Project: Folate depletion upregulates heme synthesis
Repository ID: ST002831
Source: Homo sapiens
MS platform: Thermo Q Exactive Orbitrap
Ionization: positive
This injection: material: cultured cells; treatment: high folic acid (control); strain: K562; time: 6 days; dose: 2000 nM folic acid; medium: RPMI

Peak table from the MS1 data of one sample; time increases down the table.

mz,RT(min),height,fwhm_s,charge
308.062,6.74,3.6e5,10,-
113.000,6.75,8.6e5,11,-
225.040,6.75,8.1e5,24,-
227.064,6.75,6.1e5,15,-
233.003,6.75,6.1e5,17,-
187.037,6.75,5.7e5,11,-
261.145,6.75,4.4e5,13,-
209.019,6.75,4.1e5,9,-
311.086,6.75,3.6e5,15,-
203.139,6.75,2.8e5,13,-
102.128,6.75,2.8e5,22,-
317.098,6.75,2.3e5,24,-
254.065,6.75,2.3e5,17,-
366.044,6.75,1.8e5,13,-
267.098,6.75,1.7e5,22,-
410.093,6.75,1.6e5,9,-
762.592,6.75,1.5e5,30,-
141.019,6.75,1.4e5,9,-
291.029,6.75,1.4e5,9,-
240.143,6.75,1.3e5,26,-
231.996,6.75,1.3e5,9,-
261.121,6.75,1.3e5,24,-
161.092,6.75,1.3e5,26,-
191.103,6.79,1.5e6,15,1
205.082,6.79,1.3e6,22,-
230.066,6.79,9.9e5,17,-
198.124,6.79,3.4e5,17,-
180.030,6.79,2.8e5,15,-
334.077,6.79,2.4e5,30,-
287.038,6.79,2.2e5,11,-
259.056,6.79,2.1e5,22,-
281.064,6.79,1.8e5,30,-
367.076,6.79,1.6e5,13,-
252.108,6.79,1.4e5,17,-
388.086,6.79,1.3e5,15,-
331.114,6.79,1.3e5,28,-
789.621,6.79,1.2e5,28,-
225.051,6.79,1.2e5,15,-
302.135,6.79,1.1e5,26,-
154.134,6.79,9.9e4,11,-
344.061,6.83,1.6e6,17,1
194.049,6.83,1.3e6,30,1
199.083,6.83,7.9e5,15,-
184.024,6.83,7.3e5,11,-
202.119,6.83,4.5e5,24,-
146.045,6.83,4.3e5,15,-
247.043,6.83,3.4e5,13,-
250.140,6.83,3.4e5,13,-
196.061,6.83,2.9e5,19,-
216.030,6.83,2.8e5,22,-
242.030,6.83,1.7e5,13,-
131.045,6.83,1.7e5,13,-
307.093,6.83,1.6e5,15,-
172.044,6.83,1.5e5,11,-
224.017,6.83,1.3e5,11,-
357.177,6.83,1.2e5,15,-
403.135,6.83,1.0e5,9,-
345.093,6.86,6.6e5,19,-
311.038,6.86,6.1e5,15,-
339.264,6.86,3.7e5,33,-
314.031,6.86,3.0e5,15,-
362.109,6.86,2.3e5,32,-
126.055,6.86,1.8e5,19,-
304.139,6.86,1.4e5,22,-
272.124,6.86,1.3e5,15,-
195.123,6.86,1.0e5,13,-
187.108,6.90,8.6e5,17,-
271.045,6.90,7.3e5,13,-
306.082,6.90,4.7e5,22,-
143.045,6.90,3.7e5,15,-
208.024,6.90,3.1e5,15,-
228.098,6.90,2.9e5,37,-
130.087,6.90,1.8e5,13,-
392.119,6.90,1.7e5,15,-
111.019,6.90,1.7e5,11,-
408.115,6.90,1.5e5,13,-
146.981,6.90,1.4e5,26,-
257.029,6.90,1.4e5,13,-
260.124,6.90,1.2e5,22,-
178.123,6.90,9.9e4,30,-
406.135,6.93,1.5e6,11,1
218.114,6.93,8.4e5,17,-
232.082,6.93,6.8e5,20,-
307.114,6.93,4.9e5,17,1
446.130,6.93,4.6e5,11,-
186.051,6.93,3.8e5,11,-
218.066,6.93,3.4e5,41,-
399.145,6.93,2.4e5,17,-
90.092,6.93,2.0e5,17,-
436.110,6.93,1.9e5,17,-
239.019,6.93,1.4e5,11,-
322.161,6.93,1.3e5,9,-
194.066,6.93,1.1e5,9,-
321.129,6.93,1.1e5,24,-
290.135,6.97,1.3e6,11,1
214.071,6.97,5.5e5,32,-
125.035,6.97,4.6e5,17,-
211.012,6.97,3.1e5,17,-
146.027,6.97,2.5e5,35,-
367.086,6.97,2.1e5,13,-
